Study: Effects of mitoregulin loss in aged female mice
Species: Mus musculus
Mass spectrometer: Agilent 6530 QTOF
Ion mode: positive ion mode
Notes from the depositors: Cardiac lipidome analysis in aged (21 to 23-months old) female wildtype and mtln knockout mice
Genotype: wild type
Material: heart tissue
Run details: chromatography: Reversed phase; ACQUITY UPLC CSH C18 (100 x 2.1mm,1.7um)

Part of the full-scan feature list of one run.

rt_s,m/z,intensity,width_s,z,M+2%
495,1363.854,1.2e4,9,1,51
495,1425.003,7.4e3,8,1,-
495,1384.964,2.4e3,8,1,53
495,1528.110,2.3e3,7,1,50
496,766.923,9.6e3,8,-,-
496,797.604,7.7e3,4,-,-
496,1445.012,2.2e3,8,1,43
496,1558.133,2.0e3,8,1,69
496,607.393,1.8e3,7,1,-
496,731.494,1.7e3,8,-,-
497,1427.015,1.2e4,10,1,-
497,707.493,6.3e3,13,-,-
497,1582.124,6.2e3,6,1,58
497,1460.987,5.7e3,9,1,48
497,1237.814,4.0e3,7,1,30
497,1469.013,3.9e3,6,1,49
497,1574.096,2.9e3,8,1,-
497,802.577,2.1e4,6,1,20
497,723.530,4.6e3,9,-,-
497,877.678,2.6e3,11,1,-
497,1296.986,2.2e3,6,1,38
498,733.603,1.8e3,11,-,-
499,798.547,2.2e4,12,1,-
499,1301.941,1.2e4,6,1,39
500,716.514,4.3e3,6,2,-
500,1062.792,3.9e3,18,1,30
500,531.902,6.0e3,14,2,-
500,846.604,5.8e3,9,1,-
500,848.508,5.1e3,9,1,-
500,694.497,2.4e3,14,1,-
501,762.568,1.8e4,12,1,-
501,550.628,9.3e3,7,1,10
501,723.523,4.7e3,6,-,-
501,669.461,1.7e3,8,-,-
502,639.496,5.1e3,7,1,-
502,698.591,3.2e3,6,1,-
502,655.470,2.4e3,8,1,-
502,390.312,1.8e3,44,-,-
502,552.534,1.7e3,6,1,-
503,676.528,3.6e3,7,-,-
503,999.634,2.5e3,8,1,66
503,872.599,2.1e3,8,1,-
504,749.586,1.8e3,5,-,-
505,828.560,4.8e3,18,1,-
505,785.573,2.4e3,12,-,-
505,822.627,1.9e4,8,1,-
505,797.617,1.7e4,11,-,-
505,856.583,1.0e4,12,1,-
505,832.586,8.1e3,17,1,-
505,1325.933,4.9e3,5,1,43
505,844.613,2.0e3,10,1,-
505,338.341,1.7e3,125,-,-
506,816.553,2.1e4,6,1,-
506,830.654,3.9e3,7,-,-
506,1588.133,2.8e3,6,1,-
506,881.673,1.8e3,9,-,-
506,1610.118,1.7e3,4,-,-
506,895.687,1.7e3,7,1,-
507,679.470,1.3e4,6,-,-
508,860.613,1.8e4,6,1,-
508,884.614,1.3e4,6,1,21
508,804.614,5.6e3,4,1,-
508,724.523,3.3e3,15,1,-
508,876.595,2.1e3,6,-,-
509,888.646,6.4e3,7,1,-
509,1546.122,2.1e3,4,1,74
509,1590.153,1.7e3,12,1,-
510,689.512,6.3e3,7,1,16
510,705.491,2.3e3,9,1,-
510,578.551,1.9e3,6,-,-
510,774.558,1.5e4,6,1,-
510,853.670,2.1e3,4,1,-
510,1504.112,2.1e3,6,1,-
511,1511.181,3.7e3,4,1,53
511,732.579,2.7e3,16,-,-
511,1530.134,2.3e3,5,1,-
511,1553.173,2.1e3,4,1,74
512,773.625,1.1e4,14,-,-
512,1007.640,3.1e3,7,1,65
512,1533.166,2.4e3,6,1,84
512,1559.174,2.4e3,7,1,77
512,1448.136,2.3e3,5,1,53
512,530.460,1.6e3,11,-,-
512,783.599,1.7e4,7,-,-
512,1537.185,3.8e3,6,1,57
512,1518.259,2.9e3,5,1,60
512,1515.148,2.8e3,5,-,-
513,865.650,1.1e4,11,1,-
513,746.453,8.3e3,8,1,-
513,1521.230,5.8e3,5,1,52
513,303.181,5.5e3,7,1,-
513,1540.181,4.3e3,6,1,64
513,849.625,4.1e3,14,-,-
513,569.335,4.1e3,7,1,22
513,427.251,3.6e3,8,1,-
513,1563.167,2.2e3,9,1,70
514,751.408,1.7e4,7,1,40
514,767.381,5.5e3,7,1,51
514,1524.198,4.6e3,6,1,44
514,783.106,3.1e3,5,1,42
514,285.172,1.9e3,6,-,-
514,752.180,1.7e3,5,-,-
514,711.418,1.6e3,7,1,40
515,769.574,2.3e3,6,-,-
515,691.491,2.1e3,7,1,-
515,914.658,1.9e3,6,1,-
515,869.568,1.8e3,15,1,-
516,1547.236,5.2e3,7,1,53
516,796.111,2.5e3,7,1,-
517,850.632,2.3e4,8,1,18
517,1550.211,9.7e3,7,1,55
517,1572.195,3.8e3,9,-,-
517,798.100,3.3e3,8,1,-
517,1569.211,2.7e3,8,1,81
517,875.714,2.9e3,11,-,-
518,795.613,2.9e3,10,-,-
519,792.597,1.5e4,8,-,-
519,826.586,1.3e4,11,1,-
519,371.284,9.6e3,6,2,-
519,1599.232,9.4e3,6,1,36
519,1598.209,7.4e3,8,-,-
519,372.282,4.7e3,6,2,-
519,783.584,4.5e3,11,-,-
519,745.577,2.4e3,8,-,-
519,1193.413,2.0e3,6,2,-
519,1538.157,1.6e3,6,1,-
520,799.611,7.5e3,9,2,-
520,878.587,6.8e3,13,1,-
520,1573.247,5.4e3,5,1,58
520,889.735,3.5e3,7,1,-
520,1516.168,3.4e3,6,1,46
520,801.108,2.2e3,7,-,-
520,1621.239,2.0e3,7,1,109
520,1581.203,1.7e3,6,1,110
520,1202.917,1.7e3,7,2,-
520,810.113,1.6e3,10,-,-
520,1013.715,3.0e3,7,1,35
520,858.098,2.8e3,6,1,-
520,1602.225,2.4e3,9,-,-
520,1595.224,2.4e3,7,1,99
520,684.202,2.2e3,6,-,-
520,876.690,1.9e3,6,-,-
520,731.580,1.7e3,4,-,-
520,685.204,1.6e3,5,-,-
521,833.649,1.9e4,10,-,-
521,916.473,3.9e3,16,1,43
521,986.546,3.1e3,11,1,47
521,809.120,3.0e3,10,-,-
521,572.403,2.4e3,6,3,-
521,823.125,1.7e3,11,-,-
522,811.105,7.2e3,4,-,-
522,820.589,1.5e4,6,1,-
522,673.491,5.0e3,10,2,-
522,1007.605,4.1e3,6,1,56
522,584.524,2.6e3,6,-,-
522,696.650,1.8e3,6,1,-
523,634.541,8.2e3,6,1,12
523,818.590,3.6e3,6,1,-
523,767.578,2.9e3,24,-,-
523,868.563,2.2e3,12,-,-
523,1603.222,1.8e3,9,-,-
524,828.566,4.7e3,22,1,-
524,895.577,4.5e3,12,1,22
524,960.495,3.3e3,11,1,-
524,639.496,4.0e3,6,1,-
524,860.616,3.9e3,8,-,-
524,1453.117,2.7e3,5,1,48
524,1204.776,2.4e3,6,1,-
524,655.471,1.9e3,6,1,-
525,1187.748,1.7e3,7,1,-
526,660.557,2.0e4,7,1,11
526,856.588,5.2e3,33,-,-
526,852.595,3.1e3,6,1,-
526,904.600,2.2e3,9,1,-
526,824.111,2.0e3,6,-,-
527,665.511,1.8e4,6,1,13
527,731.590,1.7e3,11,-,-
527,685.437,5.1e3,15,-,-
527,683.493,1.9e3,11,-,-
528,1231.053,3.2e3,5,1,46
528,801.580,1.6e3,4,-,-
529,720.556,9.4e3,6,1,18
529,854.663,5.5e3,9,1,-
529,222.112,3.7e3,124,-,-
529,686.572,1.0e4,6,1,19
529,653.656,8.8e3,6,1,17
529,667.670,6.1e3,6,1,15
529,548.540,6.0e3,6,1,16
529,708.509,5.1e3,9,1,14
529,1154.073,5.1e3,4,1,36
529,604.507,4.6e3,6,1,17
529,1257.068,2.6e3,4,1,56
529,800.575,1.8e3,3,-,-
530,691.529,1.5e4,6,1,14
530,707.502,5.4e3,6,-,-
530,705.573,2.1e3,5,-,-
530,801.571,2.0e3,4,-,-
530,572.557,1.9e3,6,1,-
531,779.605,7.5e3,15,-,-
531,846.634,4.4e3,9,1,-
531,841.648,3.9e3,14,1,-
531,775.648,3.0e3,5,-,-
532,1181.038,1.0e4,4,1,34
532,761.646,7.6e3,4,-,-
532,776.605,4.5e3,4,1,-
532,1179.795,1.6e3,6,1,36
533,756.623,2.2e3,6,-,-
533,692.613,2.2e3,6,-,-
533,330.336,2.1e3,27,-,-
533,1277.942,1.7e3,6,1,43
534,1209.009,1.2e4,5,-,-
534,768.556,7.1e3,9,1,18
534,712.605,2.8e3,9,1,31
534,717.563,1.0e4,7,1,-
535,1207.056,5.9e3,5,-,-
535,876.648,2.9e3,11,1,-
536,1236.028,3.8e3,3,1,-
537,614.548,1.6e4,6,-,-
537,592.566,2.2e4,6,1,10
537,1233.068,1.1e4,6,-,-
537,679.670,6.5e3,6,-,-
537,574.552,4.2e3,6,-,-
537,693.683,4.0e3,6,-,-
538,512.872,1.6e4,6,2,-
538,1024.732,1.5e4,6,1,54
538,811.613,9.7e3,14,-,-
538,813.676,5.4e3,7,-,-
538,664.586,5.0e3,6,-,-
538,779.628,4.6e3,6,-,-
538,706.636,3.8e3,6,1,22
538,793.592,3.6e3,6,-,-
538,794.594,3.0e3,18,-,-
538,630.524,2.2e3,7,-,-
538,619.539,2.0e3,6,1,-
538,719.629,1.9e3,4,-,-
539,1260.033,2.0e4,6,1,41
539,831.692,8.8e3,7,1,-
539,224.128,8.1e3,198,-,-
539,828.640,6.4e3,8,1,49
539,1414.154,3.2e3,5,1,44
539,866.652,2.5e3,8,1,-
539,720.640,2.3e3,6,-,-
539,853.659,2.2e3,6,-,-
539,898.724,2.2e3,6,1,36
539,666.795,2.2e3,6,3,-
539,619.535,1.9e3,8,1,-
539,1303.955,1.7e3,8,-,-
539,776.628,1.1e4,8,-,-
539,833.608,7.7e3,8,-,-
539,777.620,5.2e3,8,-,-
539,848.648,5.1e3,6,-,-
539,805.671,4.2e3,5,-,-
539,874.666,2.2e3,9,1,-
539,798.611,2.2e3,13,-,-
540,772.593,5.4e3,6,-,-
540,849.626,3.5e3,6,-,-
540,844.642,2.3e3,6,1,-
542,665.510,5.3e3,6,-,-
542,815.614,3.7e3,7,-,-
542,815.083,2.4e3,10,1,-
544,772.613,4.5e3,6,-,-
545,824.625,4.6e3,11,-,-
545,825.656,3.3e3,6,-,-
545,1229.053,2.2e3,6,1,36
545,502.321,1.8e3,38,-,-
546,830.600,4.7e3,5,-,-
546,761.597,2.4e3,11,-,-
546,829.562,1.9e3,6,-,-
547,891.691,1.8e3,5,1,-
547,821.651,1.6e4,6,1,20
547,605.584,1.4e4,6,1,11
547,826.575,1.3e4,7,1,-
547,780.593,1.1e4,7,1,-
547,748.621,1.0e4,8,1,-
547,1198.089,6.6e3,5,1,30
547,1175.098,3.0e3,6,1,45
547,770.602,1.8e3,8,1,-
547,609.535,1.7e3,7,-,-
548,610.615,1.2e4,6,1,12
548,626.515,1.1e4,7,1,17
548,638.656,1.1e4,6,1,12
548,591.396,6.0e3,6,1,-
548,848.564,3.5e3,6,-,-
548,866.660,2.9e3,8,1,-
548,1130.125,2.9e3,4,1,33
548,330.335,2.0e3,21,-,-
548,680.699,1.7e3,4,1,-
549,1152.108,5.3e3,6,1,35
549,664.670,4.4e3,6,1,-
549,590.551,2.7e3,6,-,-
549,604.532,2.3e3,9,-,-
549,624.634,1.9e3,7,1,-
549,603.521,5.2e3,7,-,-
549,718.579,2.0e3,6,-,-
550,679.431,1.0e4,6,-,-
550,667.529,7.3e3,10,1,-
550,662.572,3.9e3,11,1,-
551,683.500,3.5e3,7,1,-
551,762.591,2.6e3,10,-,-
551,717.390,1.9e3,6,1,-
553,413.267,1.7e3,23,-,-
554,649.519,1.9e3,7,1,-
554,654.462,9.6e3,6,2,-
554,261.131,5.5e3,13,1,-
554,436.644,2.2e3,6,3,-
555,317.144,7.7e3,11,-,-
555,1307.911,2.3e3,6,1,67
555,718.607,2.2e3,11,1,-
556,602.549,7.1e3,6,1,11
556,704.560,2.9e3,9,1,20
556,701.411,1.9e3,21,-,-
556,225.209,5.1e3,11,-,-
556,303.129,4.7e3,11,-,-
556,151.096,4.6e3,309,-,-
556,331.160,4.5e3,11,1,-
556,580.567,4.1e3,6,1,-
556,211.193,2.4e3,11,-,-
556,227.205,1.9e3,13,-,-
557,217.104,4.7e3,36,-,-
557,239.223,3.6e3,12,-,-
558,634.574,2.3e3,6,1,-
559,850.657,1.6e3,9,-,-
559,707.501,2.0e4,5,1,22
559,591.397,9.7e3,6,1,12
559,714.599,1.7e3,4,-,-
560,824.648,3.6e3,14,-,-
560,775.658,1.9e3,10,-,-
561,730.574,4.9e3,8,1,-
561,916.678,2.5e3,9,1,31
561,1177.784,2.2e3,5,1,45
561,890.662,5.4e3,7,1,27
561,903.652,4.3e3,9,1,19
561,828.601,3.0e3,8,1,-
561,1504.202,2.4e3,4,1,55
561,1478.185,2.3e3,5,1,62
561,920.646,1.7e3,6,1,-
562,780.591,2.0e4,7,1,-
562,851.641,8.7e3,8,1,23
562,802.609,3.3e3,4,1,-
562,762.599,2.3e3,18,-,-
562,795.667,1.6e3,7,-,-
563,807.580,9.4e3,42,-,-
563,761.589,1.9e3,36,-,-
563,920.641,1.7e3,14,1,-
564,819.689,7.4e3,9,1,-
564,822.659,6.6e3,9,2,-
564,606.582,4.4e3,7,1,-
564,628.563,2.1e3,13,-,-
564,1626.337,2.1e3,4,1,55
564,1228.990,1.8e3,6,2,-
564,1600.335,5.7e3,5,1,55
564,1622.317,4.9e3,6,1,57
564,1215.984,2.9e3,6,2,-
564,1603.326,1.8e3,6,-,-
565,792.629,8.1e3,6,-,-
565,1574.324,5.2e3,5,1,54
565,1596.303,4.8e3,6,1,67
565,907.626,2.3e3,9,1,31
565,1577.308,1.8e3,6,1,38
565,830.577,1.8e3,18,-,-
566,812.631,7.9e3,9,-,-
566,801.663,4.1e3,9,2,-
566,475.415,2.0e3,7,-,-
566,1202.976,1.9e3,6,2,-
566,824.159,1.9e3,9,-,-
566,531.480,1.6e3,9,-,-
566,825.626,1.4e4,9,1,-
566,793.671,9.6e3,9,1,-
566,810.153,8.6e3,4,-,-
566,877.638,7.3e3,10,1,23
566,894.628,3.1e3,11,1,-
567,861.663,2.3e3,11,1,35
567,959.552,2.1e3,11,1,-
568,838.634,6.6e3,7,-,-
568,839.651,3.5e3,6,1,-
568,758.221,3.2e3,6,1,64
568,843.659,2.4e3,7,1,-
568,240.153,1.9e3,87,-,-
569,1076.672,3.2e3,6,1,31
569,1378.152,2.7e3,4,1,48
569,569.434,2.6e3,9,1,-
569,856.588,4.0e3,15,1,-
569,646.597,2.0e3,4,-,-
570,1160.002,3.1e3,4,1,34
570,783.596,3.0e3,9,-,-
570,531.036,1.9e3,6,3,-
570,833.603,1.8e3,11,-,-
570,1404.172,1.8e3,6,1,41
570,1147.747,1.6e3,5,1,-
571,591.496,1.1e4,6,1,9
571,842.664,4.1e3,11,-,-
571,586.541,4.1e3,6,1,-
571,796.050,3.8e3,6,2,-
571,607.469,3.6e3,5,1,20
571,828.559,2.4e3,5,1,-
571,778.578,1.9e3,13,-,-
571,1186.017,6.7e3,4,1,28
571,508.508,3.4e3,6,1,-
572,1226.738,1.5e4,6,1,65
572,756.590,6.2e3,7,1,-
